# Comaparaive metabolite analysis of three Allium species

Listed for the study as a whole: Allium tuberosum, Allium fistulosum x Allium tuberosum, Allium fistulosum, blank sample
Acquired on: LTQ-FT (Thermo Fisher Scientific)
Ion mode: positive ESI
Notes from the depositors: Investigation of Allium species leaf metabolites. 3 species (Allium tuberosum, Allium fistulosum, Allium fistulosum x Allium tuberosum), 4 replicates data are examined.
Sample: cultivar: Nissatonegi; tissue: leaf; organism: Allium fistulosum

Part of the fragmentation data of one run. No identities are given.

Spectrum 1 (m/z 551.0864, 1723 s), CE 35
peak_mz = 219.045; 348.092; 349.074; 388.870; 413.020; 414.144; 477.943; 478.928; 517.951; 518.919
int = 0.16; 0.41; 0.17; 0.09; 0.55; 0.25; 0.36; 0.17; 1.00; 0.48

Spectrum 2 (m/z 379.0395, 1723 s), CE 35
peak_mz = 310.002; 310.996
int = 0.34; 1.00

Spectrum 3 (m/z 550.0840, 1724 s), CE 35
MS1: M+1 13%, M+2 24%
peak_mz = 219.162; 348.147; 388.877; 413.023; 420.928; 444.004; 453.146; 477.898; 518.000
int = 0.18; 0.43; 0.10; 0.70; 0.05; 0.07; 0.05; 0.41; 1.00

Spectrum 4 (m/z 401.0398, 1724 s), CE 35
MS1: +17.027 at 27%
peak_mz = 186.935; 313.067; 352.351; 355.199; 373.060; 382.382; 383.302; 385.118; 386.051
int = 0.06; 0.13; 0.07; 0.05; 0.07; 0.14; 0.09; 1.00; 0.09

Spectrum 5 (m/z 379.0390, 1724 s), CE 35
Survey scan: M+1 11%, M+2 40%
peak_mz = 310.001; 311.049
int = 0.37; 1.00

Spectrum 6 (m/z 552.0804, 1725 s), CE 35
peak_mz = 219.133; 348.127; 349.163; 413.068; 414.026; 415.102; 479.027; 479.938; 518.834; 519.862
int = 0.20; 0.43; 0.27; 0.39; 0.40; 0.46; 0.27; 0.37; 0.76; 1.00

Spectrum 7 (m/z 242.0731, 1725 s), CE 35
peak_mz = 116.096; 196.070; 200.154; 201.060; 203.961; 206.097; 221.045; 224.131; 225.126; 229.846
int = 0.12; 0.11; 0.14; 0.29; 0.24; 0.19; 1.00; 0.64; 0.88; 0.75

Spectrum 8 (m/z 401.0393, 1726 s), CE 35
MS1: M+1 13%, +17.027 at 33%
peak_mz = 282.272; 287.145; 313.090; 315.129; 373.061; 382.278; 383.084; 384.962; 385.983
int = 0.04; 0.04; 0.12; 0.05; 0.07; 0.08; 0.05; 1.00; 0.18

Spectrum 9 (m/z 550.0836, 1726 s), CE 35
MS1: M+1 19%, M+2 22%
peak_mz = 219.192; 348.128; 349.024; 388.964; 413.038; 444.069; 477.913; 517.920
int = 0.15; 0.43; 0.04; 0.08; 0.65; 0.07; 0.39; 1.00

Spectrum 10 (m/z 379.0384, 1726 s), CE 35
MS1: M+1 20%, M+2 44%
peak_mz = 309.980; 310.937
int = 0.32; 1.00

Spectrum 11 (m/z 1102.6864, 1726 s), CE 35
peak_mz = 485.402; 486.352; 647.275; 648.326; 665.227; 666.413; 892.338; 971.426; 1044.564; 1084.625
int = 0.14; 0.25; 0.26; 0.27; 0.77; 1.00; 0.09; 0.17; 0.25; 0.40

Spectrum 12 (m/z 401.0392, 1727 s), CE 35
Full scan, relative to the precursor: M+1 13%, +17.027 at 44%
peak_mz = 313.033; 329.810; 341.098; 357.001; 359.948; 382.345; 383.183; 385.039; 389.999; 393.232
int = 0.13; 0.07; 0.06; 0.09; 0.06; 0.06; 0.13; 1.00; 0.05; 0.08

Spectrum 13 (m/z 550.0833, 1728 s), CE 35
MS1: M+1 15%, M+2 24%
peak_mz = 219.101; 348.095; 388.909; 413.017; 443.907; 452.950; 478.029; 517.938
int = 0.18; 0.41; 0.08; 0.63; 0.08; 0.05; 0.39; 1.00

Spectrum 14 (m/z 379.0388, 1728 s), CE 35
peak_mz = 309.997; 310.999
int = 0.30; 1.00

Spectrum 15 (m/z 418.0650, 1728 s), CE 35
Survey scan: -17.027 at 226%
peak_mz = 329.044; 370.418; 371.355; 372.314; 399.297; 400.382; 402.025; 403.319; 408.294; 409.163
int = 0.28; 0.36; 0.36; 0.33; 0.40; 1.00; 0.44; 0.39; 0.33; 0.34

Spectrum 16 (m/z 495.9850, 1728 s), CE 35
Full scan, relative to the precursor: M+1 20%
peak_mz = 281.972; 421.919; 449.771; 451.841; 454.917; 464.374; 467.656; 477.666; 478.398; 479.259
int = 0.05; 0.25; 0.40; 0.04; 1.00; 0.05; 0.07; 0.16; 0.05; 0.08

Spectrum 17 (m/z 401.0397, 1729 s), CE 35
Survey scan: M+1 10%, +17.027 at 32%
peak_mz = 271.128; 326.843; 331.135; 354.382; 373.050; 382.405; 383.309; 384.983; 386.018; 387.332
int = 0.04; 0.05; 0.06; 0.08; 0.05; 0.11; 0.07; 1.00; 0.15; 0.04

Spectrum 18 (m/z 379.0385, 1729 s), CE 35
peak_mz = 309.975; 310.951
int = 0.35; 1.00

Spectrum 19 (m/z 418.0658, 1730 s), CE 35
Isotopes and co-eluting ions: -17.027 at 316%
peak_mz = 135.117; 327.875; 329.855; 348.042; 349.993; 374.242; 390.324; 398.935; 400.261; 401.049
int = 0.17; 0.16; 0.11; 0.20; 0.24; 0.22; 0.10; 0.18; 1.00; 0.19

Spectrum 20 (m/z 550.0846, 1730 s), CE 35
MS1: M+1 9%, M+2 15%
peak_mz = 219.215; 348.118; 388.917; 413.038; 420.841; 443.963; 453.118; 477.998; 517.886
int = 0.16; 0.42; 0.07; 0.70; 0.04; 0.07; 0.05; 0.39; 1.00

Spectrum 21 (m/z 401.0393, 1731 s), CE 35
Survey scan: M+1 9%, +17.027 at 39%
peak_mz = 312.950; 325.178; 355.070; 365.288; 382.407; 383.170; 385.156; 386.060
int = 0.13; 0.04; 0.08; 0.05; 0.06; 0.04; 1.00; 0.18

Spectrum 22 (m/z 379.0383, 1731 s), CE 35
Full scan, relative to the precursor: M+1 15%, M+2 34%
peak_mz = 309.964; 310.953
int = 0.30; 1.00

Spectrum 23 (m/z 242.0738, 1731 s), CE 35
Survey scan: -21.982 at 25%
peak_mz = 177.915; 196.196; 200.937; 203.990; 206.117; 212.162; 214.048; 221.151; 222.097; 225.216
int = 0.16; 0.18; 0.48; 0.26; 0.16; 0.33; 0.33; 1.00; 0.18; 0.90

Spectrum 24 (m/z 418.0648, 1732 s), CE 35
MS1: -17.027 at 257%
peak_mz = 177.187; 283.017; 311.280; 371.258; 376.139; 399.310; 400.073; 400.759; 408.016; 408.840
int = 0.30; 0.30; 0.26; 0.48; 0.29; 1.00; 0.60; 0.96; 0.60; 0.48

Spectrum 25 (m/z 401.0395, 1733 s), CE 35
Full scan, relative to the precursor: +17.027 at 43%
peak_mz = 311.306; 313.050; 327.133; 354.245; 355.177; 368.209; 382.182; 383.248; 385.033; 386.017
int = 0.04; 0.06; 0.06; 0.06; 0.07; 0.10; 0.14; 0.10; 1.00; 0.11

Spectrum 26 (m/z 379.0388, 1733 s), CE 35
peak_mz = 310.018; 310.995
int = 0.32; 1.00

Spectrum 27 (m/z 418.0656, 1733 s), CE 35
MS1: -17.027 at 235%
peak_mz = 331.681; 346.101; 371.087; 396.064; 399.150; 400.099; 400.883; 402.989; 408.913; 410.069
int = 0.39; 0.27; 0.28; 0.30; 1.00; 0.90; 0.88; 0.31; 0.28; 0.83

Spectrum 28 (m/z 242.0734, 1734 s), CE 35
peak_mz = 178.206; 199.832; 200.986; 203.981; 207.174; 218.931; 221.104; 224.034; 225.250; 229.854
int = 0.38; 0.26; 0.32; 0.28; 0.25; 0.32; 1.00; 0.28; 0.55; 0.98

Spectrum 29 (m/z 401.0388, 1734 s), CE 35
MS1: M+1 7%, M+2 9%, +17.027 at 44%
peak_mz = 303.879; 309.227; 313.068; 354.922; 359.422; 382.999; 383.892; 385.039; 386.154; 391.802
int = 0.05; 0.04; 0.05; 0.04; 0.05; 0.14; 0.05; 1.00; 0.09; 0.09

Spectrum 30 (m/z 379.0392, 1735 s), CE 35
peak_mz = 309.977; 311.010
int = 0.33; 1.00

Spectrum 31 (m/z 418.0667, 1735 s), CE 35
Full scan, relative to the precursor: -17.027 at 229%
peak_mz = 341.157; 371.373; 372.332; 376.104; 389.170; 399.205; 400.259; 400.960; 402.026; 411.109
int = 0.27; 0.23; 0.22; 0.23; 0.36; 0.60; 1.00; 0.65; 0.31; 0.27

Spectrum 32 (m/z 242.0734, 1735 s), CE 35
peak_mz = 149.042; 168.128; 198.127; 201.110; 203.762; 213.998; 221.192; 224.110; 225.028; 229.797
int = 0.12; 0.22; 0.21; 0.91; 0.27; 0.18; 0.67; 0.32; 0.55; 1.00

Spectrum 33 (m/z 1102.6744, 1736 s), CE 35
peak_mz = 485.181; 486.252; 607.330; 647.286; 648.353; 665.226; 666.325; 1044.502; 1083.563; 1084.590
int = 0.17; 0.15; 0.12; 0.26; 0.23; 1.00; 0.69; 0.12; 0.22; 0.27

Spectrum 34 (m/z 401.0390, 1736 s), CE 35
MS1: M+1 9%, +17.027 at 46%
peak_mz = 313.034; 355.108; 356.960; 358.419; 373.070; 382.241; 383.141; 384.996; 386.076; 392.210
int = 0.12; 0.06; 0.05; 0.04; 0.08; 0.13; 0.14; 1.00; 0.05; 0.05

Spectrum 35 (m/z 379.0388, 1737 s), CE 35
peak_mz = 310.001; 310.987
int = 0.33; 1.00

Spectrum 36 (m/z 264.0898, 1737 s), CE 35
peak_mz = 217.980; 223.100; 235.901; 246.250; 247.181; 248.072; 249.054
int = 0.09; 0.06; 0.06; 0.13; 0.05; 0.07; 1.00

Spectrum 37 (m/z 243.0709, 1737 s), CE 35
peak_mz = 173.151; 199.170; 202.025; 206.013; 216.185; 222.084; 222.952; 225.108; 231.086; 234.087
int = 0.23; 0.39; 0.99; 0.26; 0.20; 0.50; 0.22; 1.00; 0.26; 0.24

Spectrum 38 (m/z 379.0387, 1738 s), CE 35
peak_mz = 310.017; 310.973
int = 0.30; 1.00

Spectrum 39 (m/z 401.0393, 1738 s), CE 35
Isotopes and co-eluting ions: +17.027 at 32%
peak_mz = 306.998; 313.066; 335.121; 354.853; 382.277; 383.070; 385.053; 386.058; 386.758; 393.066
int = 0.06; 0.13; 0.08; 0.11; 0.20; 0.09; 1.00; 0.06; 0.07; 0.08

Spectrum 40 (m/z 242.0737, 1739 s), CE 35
peak_mz = 123.118; 198.014; 199.068; 201.099; 213.041; 218.784; 223.187; 224.112; 228.855; 232.759
int = 0.35; 0.31; 0.57; 1.00; 0.51; 0.58; 0.59; 0.96; 0.57; 0.45

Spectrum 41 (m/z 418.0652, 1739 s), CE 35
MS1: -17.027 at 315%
peak_mz = 283.034; 329.975; 371.001; 374.404; 376.401; 377.112; 399.200; 400.027; 400.814; 402.689
int = 0.10; 0.09; 0.12; 0.17; 0.28; 0.22; 0.43; 0.38; 1.00; 0.24

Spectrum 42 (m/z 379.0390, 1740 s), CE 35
peak_mz = 309.951; 310.948
int = 0.34; 1.00

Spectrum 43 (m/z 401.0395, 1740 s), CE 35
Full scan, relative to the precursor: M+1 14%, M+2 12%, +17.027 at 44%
peak_mz = 231.096; 313.013; 355.082; 357.174; 380.177; 382.387; 384.950; 385.988
int = 0.04; 0.07; 0.10; 0.06; 0.04; 0.10; 1.00; 0.17

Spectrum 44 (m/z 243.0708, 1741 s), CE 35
peak_mz = 173.075; 185.195; 188.100; 197.230; 202.015; 215.022; 224.260; 225.226; 233.814; 235.061
int = 0.17; 0.13; 0.14; 0.16; 0.47; 0.15; 0.37; 1.00; 0.16; 0.51

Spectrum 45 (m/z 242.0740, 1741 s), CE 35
peak_mz = 88.118; 158.092; 198.228; 201.049; 204.007; 205.996; 214.028; 221.027; 229.759; 232.765
int = 0.16; 0.19; 0.25; 0.85; 0.30; 0.51; 0.19; 1.00; 0.16; 0.24

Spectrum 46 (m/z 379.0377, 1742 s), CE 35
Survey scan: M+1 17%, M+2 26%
peak_mz = 310.010; 310.987
int = 0.31; 1.00

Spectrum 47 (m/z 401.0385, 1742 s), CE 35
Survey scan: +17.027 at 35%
peak_mz = 309.298; 312.905; 330.936; 355.019; 372.434; 382.467; 383.120; 384.973; 386.043; 391.463
int = 0.10; 0.13; 0.10; 0.09; 0.12; 0.25; 0.13; 1.00; 0.20; 0.10

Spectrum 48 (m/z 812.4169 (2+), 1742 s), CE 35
peak_mz = 680.261; 680.937; 681.574; 723.675; 736.723; 737.346; 737.991; 788.900; 1165.599; 1166.571
int = 0.25; 0.42; 0.17; 0.14; 0.31; 1.00; 0.45; 0.29; 0.15; 0.16

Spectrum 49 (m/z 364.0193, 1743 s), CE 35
peak_mz = 162.033; 290.160; 292.007; 331.905; 336.137; 345.249; 346.391; 347.410; 349.006; 354.383
int = 0.73; 0.10; 0.61; 1.00; 0.12; 0.20; 0.33; 0.18; 0.20; 0.15

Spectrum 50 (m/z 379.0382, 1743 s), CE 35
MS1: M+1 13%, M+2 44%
peak_mz = 309.969; 310.969
int = 0.35; 1.00

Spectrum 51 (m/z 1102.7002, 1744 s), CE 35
peak_mz = 485.341; 486.264; 647.370; 648.392; 665.249; 666.275; 892.307; 1044.394; 1083.690; 1084.694
int = 0.19; 0.35; 0.44; 0.30; 1.00; 0.81; 0.15; 0.32; 0.15; 0.45

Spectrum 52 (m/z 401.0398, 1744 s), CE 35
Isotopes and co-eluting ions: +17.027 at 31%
peak_mz = 313.110; 327.659; 341.059; 354.189; 355.296; 382.168; 383.189; 384.941; 386.222; 393.916
int = 0.09; 0.05; 0.07; 0.05; 0.04; 0.11; 0.08; 1.00; 0.11; 0.12

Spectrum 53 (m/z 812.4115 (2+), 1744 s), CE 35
peak_mz = 680.166; 680.884; 681.557; 723.168; 737.164; 738.137; 789.091; 794.093; 1165.495; 1166.592
int = 0.18; 0.33; 0.11; 0.09; 1.00; 0.35; 0.20; 0.08; 0.08; 0.13

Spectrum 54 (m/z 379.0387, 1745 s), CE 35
peak_mz = 309.989; 310.987
int = 0.33; 1.00

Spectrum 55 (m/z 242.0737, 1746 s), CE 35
peak_mz = 197.092; 198.908; 200.205; 201.078; 204.166; 210.213; 214.088; 221.060; 224.128; 229.787
int = 0.24; 0.42; 0.34; 0.40; 0.27; 0.23; 0.20; 1.00; 0.75; 0.62

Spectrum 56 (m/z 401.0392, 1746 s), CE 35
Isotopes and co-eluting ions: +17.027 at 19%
peak_mz = 313.062; 341.160; 355.229; 379.685; 382.176; 383.095; 385.020; 385.890; 392.098; 393.014
int = 0.14; 0.06; 0.14; 0.15; 0.30; 0.22; 1.00; 0.18; 0.08; 0.11

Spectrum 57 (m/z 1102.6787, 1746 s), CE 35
peak_mz = 485.347; 486.257; 608.273; 647.269; 648.355; 665.303; 666.291; 1044.327; 1083.514; 1084.591
int = 0.18; 0.19; 0.16; 0.28; 0.28; 1.00; 0.93; 0.17; 0.15; 0.44

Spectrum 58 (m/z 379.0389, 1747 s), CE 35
peak_mz = 310.003; 310.969
int = 0.30; 1.00

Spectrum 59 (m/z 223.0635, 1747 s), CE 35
peak_mz = 207.033; 209.027
int = 1.00; 0.06

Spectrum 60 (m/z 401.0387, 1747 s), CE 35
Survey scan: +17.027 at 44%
peak_mz = 286.266; 311.025; 327.181; 354.979; 357.259; 382.450; 383.256; 384.914; 386.081; 392.967
int = 0.09; 0.07; 0.04; 0.10; 0.16; 0.06; 0.12; 1.00; 0.08; 0.04

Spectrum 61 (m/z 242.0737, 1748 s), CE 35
peak_mz = 116.053; 199.110; 201.033; 204.101; 207.048; 214.111; 220.996; 224.194; 230.149; 234.262
int = 0.29; 0.36; 1.00; 0.89; 0.42; 0.77; 0.92; 0.50; 0.25; 0.64

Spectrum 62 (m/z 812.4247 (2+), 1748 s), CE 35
peak_mz = 666.908; 680.651; 681.493; 723.216; 736.919; 737.610; 789.089; 794.563; 1165.582; 1166.535
int = 0.11; 0.53; 0.19; 0.15; 0.57; 1.00; 0.30; 0.13; 0.11; 0.17

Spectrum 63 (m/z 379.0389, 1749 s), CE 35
peak_mz = 309.990; 310.975
int = 0.32; 1.00

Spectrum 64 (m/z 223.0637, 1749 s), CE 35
peak_mz = 207.035; 208.980
int = 1.00; 0.07

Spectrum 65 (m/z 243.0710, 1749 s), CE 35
peak_mz = 175.069; 183.198; 196.933; 201.250; 201.898; 211.234; 215.117; 225.156; 231.036; 234.924
int = 0.18; 0.15; 0.26; 0.31; 0.55; 0.22; 0.74; 1.00; 0.17; 0.50

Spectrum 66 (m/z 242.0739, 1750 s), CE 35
peak_mz = 168.128; 184.002; 201.150; 203.898; 213.042; 214.135; 218.984; 221.242; 223.273; 224.096
int = 0.23; 0.14; 0.69; 0.62; 0.16; 0.20; 0.20; 0.59; 0.25; 1.00

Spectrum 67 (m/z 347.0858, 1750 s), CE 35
peak_mz = 205.231; 273.007; 301.026; 305.092; 305.826; 319.937; 321.985; 323.844; 328.227; 329.108
int = 0.16; 0.19; 0.89; 0.19; 0.19; 0.26; 0.36; 0.15; 0.82; 1.00

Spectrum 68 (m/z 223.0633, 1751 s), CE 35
peak_mz = 207.012; 208.985
int = 1.00; 0.08

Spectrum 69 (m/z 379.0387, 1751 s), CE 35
peak_mz = 309.963; 310.964
int = 0.33; 1.00

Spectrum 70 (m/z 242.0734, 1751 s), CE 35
peak_mz = 176.069; 185.001; 192.106; 204.109; 214.242; 218.904; 219.857; 224.053; 225.188; 227.115
int = 0.41; 0.54; 0.34; 0.48; 0.33; 0.38; 0.39; 1.00; 0.69; 0.49

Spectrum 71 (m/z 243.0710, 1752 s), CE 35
peak_mz = 177.040; 183.227; 197.095; 201.809; 211.149; 212.922; 215.236; 222.167; 222.921; 225.010
int = 0.26; 0.52; 0.42; 0.46; 0.33; 0.40; 0.52; 0.50; 0.22; 1.00

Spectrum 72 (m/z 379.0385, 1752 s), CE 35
peak_mz = 310.011; 311.000
int = 0.27; 1.00

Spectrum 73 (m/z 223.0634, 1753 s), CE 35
peak_mz = 207.062; 209.106
int = 1.00; 0.07

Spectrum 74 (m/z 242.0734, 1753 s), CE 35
peak_mz = 185.840; 199.092; 200.770; 203.988; 214.019; 220.919; 221.780; 222.908; 224.058; 225.139
int = 0.16; 0.17; 0.85; 0.31; 0.31; 0.93; 0.40; 0.42; 1.00; 0.33

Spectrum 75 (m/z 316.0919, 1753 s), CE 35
peak_mz = 216.262; 256.101; 260.941; 269.806; 273.307; 274.904; 288.035; 297.268; 298.202; 300.724
int = 0.18; 0.18; 0.33; 0.31; 0.25; 0.73; 0.33; 0.21; 1.00; 0.19

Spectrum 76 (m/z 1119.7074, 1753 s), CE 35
peak_mz = 442.142; 490.950; 557.408; 657.020; 776.319; 1041.858; 1053.930; 1101.149
int = 0.52; 0.80; 0.60; 0.61; 0.42; 0.28; 1.00; 0.74

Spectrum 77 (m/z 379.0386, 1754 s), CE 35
peak_mz = 309.991; 310.963
int = 0.32; 1.00

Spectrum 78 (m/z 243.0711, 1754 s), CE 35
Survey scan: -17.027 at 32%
peak_mz = 116.100; 197.138; 199.065; 200.919; 201.911; 211.960; 213.152; 222.216; 225.021; 234.035
int = 0.18; 0.37; 0.69; 0.18; 0.71; 0.13; 0.15; 0.23; 1.00; 0.19

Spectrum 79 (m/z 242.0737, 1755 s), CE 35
peak_mz = 185.213; 198.025; 201.071; 203.989; 214.136; 221.192; 221.917; 224.132; 233.139; 234.192
int = 0.19; 0.25; 0.58; 0.51; 0.34; 0.71; 0.24; 1.00; 0.20; 0.34

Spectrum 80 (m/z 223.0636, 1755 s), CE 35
peak_mz = 207.003; 209.049
int = 1.00; 0.07

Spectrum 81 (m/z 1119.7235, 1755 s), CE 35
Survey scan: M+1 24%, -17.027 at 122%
peak_mz = 494.104; 497.603; 663.776; 674.023; 718.818; 1000.811; 1033.770; 1062.066; 1072.297; 1079.092
int = 0.49; 0.55; 0.63; 1.00; 0.29; 0.64; 0.33; 0.81; 0.41; 0.55

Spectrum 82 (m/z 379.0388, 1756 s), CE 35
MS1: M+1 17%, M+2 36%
peak_mz = 309.987; 310.982
int = 0.35; 1.00

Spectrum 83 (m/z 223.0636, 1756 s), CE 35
peak_mz = 207.038; 208.965
int = 1.00; 0.07

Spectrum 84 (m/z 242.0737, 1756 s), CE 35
peak_mz = 140.088; 157.126; 199.860; 201.034; 203.917; 206.169; 214.203; 220.892; 224.165; 225.233
int = 0.25; 0.45; 0.32; 0.81; 0.31; 0.33; 0.30; 0.86; 1.00; 0.36

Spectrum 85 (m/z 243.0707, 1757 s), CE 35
peak_mz = 147.003; 158.139; 197.055; 199.124; 201.162; 202.079; 211.236; 215.086; 225.049; 228.778
int = 0.15; 0.11; 0.30; 1.00; 0.11; 0.27; 0.09; 0.18; 0.65; 0.12

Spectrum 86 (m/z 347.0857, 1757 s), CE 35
peak_mz = 301.070; 305.711; 319.013; 320.171; 321.972; 327.769; 329.253; 331.027; 332.026; 332.853
int = 0.96; 0.50; 0.50; 0.75; 0.73; 0.31; 1.00; 0.56; 0.87; 0.35

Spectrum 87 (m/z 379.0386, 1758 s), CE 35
peak_mz = 310.006; 311.010
int = 0.31; 1.00

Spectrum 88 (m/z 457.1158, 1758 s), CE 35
peak_mz = 175.163; 217.020; 231.044; 243.016; 260.909; 320.830; 367.062; 371.147; 396.975; 413.131
int = 0.08; 0.07; 0.07; 0.13; 0.56; 1.00; 0.11; 0.09; 0.35; 0.50

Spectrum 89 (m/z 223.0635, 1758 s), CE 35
peak_mz = 207.021; 208.974
int = 1.00; 0.07

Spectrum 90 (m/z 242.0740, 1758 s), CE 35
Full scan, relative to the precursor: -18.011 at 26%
peak_mz = 135.179; 156.016; 169.165; 191.106; 197.845; 200.000; 201.110; 206.178; 214.132; 224.137
int = 0.22; 0.23; 0.24; 0.34; 0.70; 0.24; 0.50; 0.56; 0.47; 1.00

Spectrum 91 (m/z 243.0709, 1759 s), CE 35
peak_mz = 169.217; 173.102; 196.908; 198.987; 201.080; 202.143; 213.270; 225.145; 233.897; 235.259
int = 0.06; 0.05; 0.06; 1.00; 0.08; 0.10; 0.11; 0.18; 0.07; 0.15

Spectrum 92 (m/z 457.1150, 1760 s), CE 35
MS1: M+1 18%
peak_mz = 175.008; 216.873; 230.933; 242.932; 260.870; 320.887; 366.937; 396.885; 412.254; 413.109
int = 0.08; 0.08; 0.07; 0.14; 0.57; 1.00; 0.14; 0.33; 0.14; 0.46

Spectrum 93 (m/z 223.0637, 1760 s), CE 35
peak_mz = 207.051; 209.061
int = 1.00; 0.07

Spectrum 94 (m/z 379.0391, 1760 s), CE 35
peak_mz = 309.982; 310.991
int = 0.33; 1.00

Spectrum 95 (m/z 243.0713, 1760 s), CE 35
peak_mz = 163.193; 199.015; 202.059; 215.120; 222.180; 225.109; 227.023; 235.267
int = 0.04; 1.00; 0.11; 0.06; 0.13; 0.20; 0.06; 0.12

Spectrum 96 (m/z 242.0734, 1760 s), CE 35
peak_mz = 197.954; 199.202; 200.179; 201.084; 204.001; 214.095; 221.106; 224.109; 232.977; 233.797
int = 0.69; 0.50; 0.29; 0.46; 0.47; 0.46; 0.26; 0.39; 1.00; 0.28

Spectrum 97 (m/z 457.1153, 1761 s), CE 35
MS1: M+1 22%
peak_mz = 175.062; 216.992; 231.007; 242.975; 260.872; 320.919; 366.990; 371.167; 396.941; 413.045
int = 0.07; 0.06; 0.07; 0.15; 0.68; 1.00; 0.13; 0.07; 0.37; 0.62

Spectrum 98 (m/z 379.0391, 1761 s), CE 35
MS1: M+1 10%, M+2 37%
peak_mz = 309.979; 310.998
int = 0.29; 1.00

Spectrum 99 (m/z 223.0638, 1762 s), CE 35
peak_mz = 207.085; 209.060
int = 1.00; 0.07

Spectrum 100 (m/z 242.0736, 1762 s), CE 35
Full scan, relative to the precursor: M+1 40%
peak_mz = 157.014; 168.158; 198.064; 201.010; 204.101; 206.259; 214.107; 221.108; 223.956; 229.958
int = 0.31; 0.25; 0.56; 1.00; 0.23; 0.21; 0.49; 0.21; 0.63; 0.45
